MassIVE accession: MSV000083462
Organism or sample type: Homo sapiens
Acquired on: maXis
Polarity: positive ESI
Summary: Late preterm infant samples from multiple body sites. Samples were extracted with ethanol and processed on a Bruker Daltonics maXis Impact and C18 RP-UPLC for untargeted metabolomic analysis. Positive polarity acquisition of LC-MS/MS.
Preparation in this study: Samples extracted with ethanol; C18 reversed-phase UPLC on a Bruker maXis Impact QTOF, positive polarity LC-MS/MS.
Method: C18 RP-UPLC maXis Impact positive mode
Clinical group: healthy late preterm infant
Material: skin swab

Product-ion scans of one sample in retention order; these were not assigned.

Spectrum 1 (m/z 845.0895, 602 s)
strong (>30%): 845.089
medium (5-30%): 843.580
weak (<5%): 117.092 337.106 447.301 679.460 737.500

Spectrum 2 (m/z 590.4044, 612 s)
strong (>30%): 590.404
weak (<5%): 184.075 203.095 232.115 249.058 389.257 563.380

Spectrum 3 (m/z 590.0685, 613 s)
strong (>30%): 590.069
weak (<5%): 155.078 174.072 203.094 204.092 233.119 249.063 251.059 365.142 447.295

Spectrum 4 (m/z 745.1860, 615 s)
strong (>30%): 745.180
medium (5-30%): 87.043 117.090 157.124 175.135 337.107 389.255 525.359 563.375

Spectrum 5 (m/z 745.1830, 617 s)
strong (>30%): 745.182
medium (5-30%): 108.086 117.091 157.108 157.126 175.131 233.181 389.260 496.336

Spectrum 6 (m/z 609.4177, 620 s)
strong (>30%): 609.414
weak (<5%): 174.072 249.068 563.376

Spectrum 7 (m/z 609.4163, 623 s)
strong (>30%): 609.416
medium (5-30%): 203.093
weak (<5%): 115.077 117.091 155.077 174.076 249.063 261.134 409.273 467.309 487.335 505.325

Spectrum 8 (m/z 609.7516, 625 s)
strong (>30%): 609.749
weak (<5%): 87.044 117.093 174.071 175.071 261.130 389.247 448.297 496.338 505.351 563.376

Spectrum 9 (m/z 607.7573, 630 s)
strong (>30%): 155.080 186.125 389.252 496.340

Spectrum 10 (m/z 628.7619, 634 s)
strong (>30%): 628.762
weak (<5%): 174.074 175.135 203.093 232.115 250.864 409.266 438.802 447.301

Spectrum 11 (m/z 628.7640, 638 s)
strong (>30%): 628.763
medium (5-30%): 447.296
weak (<5%): 99.082 117.091 174.073 175.072 203.093 232.116 233.115 249.061 268.873 286.886 313.199 331.226 380.248 389.250 409.269 438.793 467.315 505.341 563.376 621.427

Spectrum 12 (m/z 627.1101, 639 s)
strong (>30%): 624.039
medium (5-30%): 174.075 203.094 542.015 623.031 625.038
weak (<5%): 117.092 155.079 175.130 351.230 380.258 389.252 409.272 467.316 479.999 505.334 525.362 541.012 560.017 563.376 621.415 624.380

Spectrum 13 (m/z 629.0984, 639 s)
strong (>30%): 629.097
weak (<5%): 174.075 175.070 203.095 247.056 288.880 290.159 342.222 380.248 389.257 409.270 429.280 438.297 438.789 447.297 467.310 496.330 505.339 525.364 563.387 621.418

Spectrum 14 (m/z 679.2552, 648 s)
strong (>30%): 337.106 365.139
medium (5-30%): 288.883 338.107 366.141 367.141 677.414
weak (<5%): 270.868 286.886 290.873

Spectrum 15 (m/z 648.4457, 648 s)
strong (>30%): 337.107 648.443
medium (5-30%): 338.110
weak (<5%): 117.093 203.093 331.203 351.225 467.308 467.814 505.348 525.864 563.383 621.422

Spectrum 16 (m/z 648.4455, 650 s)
strong (>30%): 337.106 648.444
weak (<5%): 117.091 174.075 175.065 175.133 203.093 204.090 232.117 262.134 337.036 338.106 339.112 380.253 409.261 438.294 447.298 467.308 505.342 525.348 563.375 621.422

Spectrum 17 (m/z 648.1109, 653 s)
strong (>30%): 648.110
medium (5-30%): 337.107
weak (<5%): 117.091 174.070 175.135 232.115 338.112 380.749 389.252 409.270 409.768 438.291 447.294 467.312 467.812 468.311 505.338 525.350 554.881 563.379 621.423 622.424

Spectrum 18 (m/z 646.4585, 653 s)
strong (>30%): 117.091 157.104 175.136 337.104 351.228 389.253 409.269 409.768 438.293 438.795 447.296 496.333 505.342 563.381 621.416
medium (5-30%): 175.068 186.127 203.095 232.113 313.200 380.242 400.267

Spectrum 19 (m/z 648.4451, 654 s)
strong (>30%): 648.444
medium (5-30%): 337.107
weak (<5%): 174.073 175.131 313.201 338.110 351.232 367.147 371.243 380.245 389.252 409.271 409.771 438.287 438.790 447.296 467.310 496.331 505.332 563.379 621.423 622.429

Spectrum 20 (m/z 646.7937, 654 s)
strong (>30%): 337.108 380.251 447.293 467.309
medium (5-30%): 175.136 186.125 203.094 204.090 215.148 232.112 233.111 313.198 342.224 389.254 409.272 409.771 429.288 438.291 505.343 563.375 564.379 621.428

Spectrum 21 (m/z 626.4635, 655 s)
strong (>30%): 623.035
medium (5-30%): 541.013 624.039
weak (<5%): 115.077 117.091 175.134 331.959 393.979 394.977 415.972 456.000 456.995 476.999 478.000 478.998 540.009 542.017 559.026 622.033 623.381 624.387

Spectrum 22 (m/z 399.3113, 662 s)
strong (>30%): 399.311
medium (5-30%): 115.965
weak (<5%): 133.971 247.934 396.429

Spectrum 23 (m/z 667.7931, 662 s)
strong (>30%): 667.793
medium (5-30%): 409.264
weak (<5%): 117.094 313.197 371.243 380.243 437.287 438.283 438.791 447.294 448.292 467.305 496.332 563.380

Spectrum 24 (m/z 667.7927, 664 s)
strong (>30%): 667.792
weak (<5%): 115.075 117.094 157.122 325.202 351.228 380.247 389.253 429.288 438.283 447.299 467.315 467.808 496.330 505.339 525.855 563.373 621.420

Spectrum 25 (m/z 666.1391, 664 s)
strong (>30%): 117.093 157.126 186.124 215.146 232.112 233.175 261.140 380.246 389.249 409.270 438.286 438.785 447.296 448.296 467.812 496.329 505.340 525.357 563.375 621.422 663.458 664.474

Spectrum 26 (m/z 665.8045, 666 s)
strong (>30%): 157.110 331.209 380.249 389.254 409.269 438.291 447.293 467.309 496.333 496.833 505.332 525.351 525.863 545.365 563.380 621.422 663.474
medium (5-30%): 232.119 233.174 342.216 371.241 409.769

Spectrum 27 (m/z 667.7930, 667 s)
strong (>30%): 667.791
weak (<5%): 99.082 117.092 174.073 175.133 204.092 351.229 371.244 380.245 389.252 409.271 438.291 447.296 467.312 467.814 496.329 496.831 505.331 506.343 525.354 563.377 621.426

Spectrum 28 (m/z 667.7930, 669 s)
strong (>30%): 667.792
weak (<5%): 117.092 313.198 331.208 351.227 380.247 389.254 409.269 409.773 438.285 438.786 447.293 448.301 467.308 467.810 496.335 505.336 525.354 563.377 564.381 583.393 621.423

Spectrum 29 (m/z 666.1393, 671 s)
strong (>30%): 157.104 175.133 232.114 313.202 342.220 351.227 371.238 380.246 389.252 409.271 438.296 438.784 447.292 467.315 467.817 496.331 505.335 525.356 525.854 563.378 583.395 621.420

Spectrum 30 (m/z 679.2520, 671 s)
strong (>30%): 337.106 365.138
medium (5-30%): 338.106 366.143 367.142 677.411
weak (<5%): 270.872 288.872 467.327
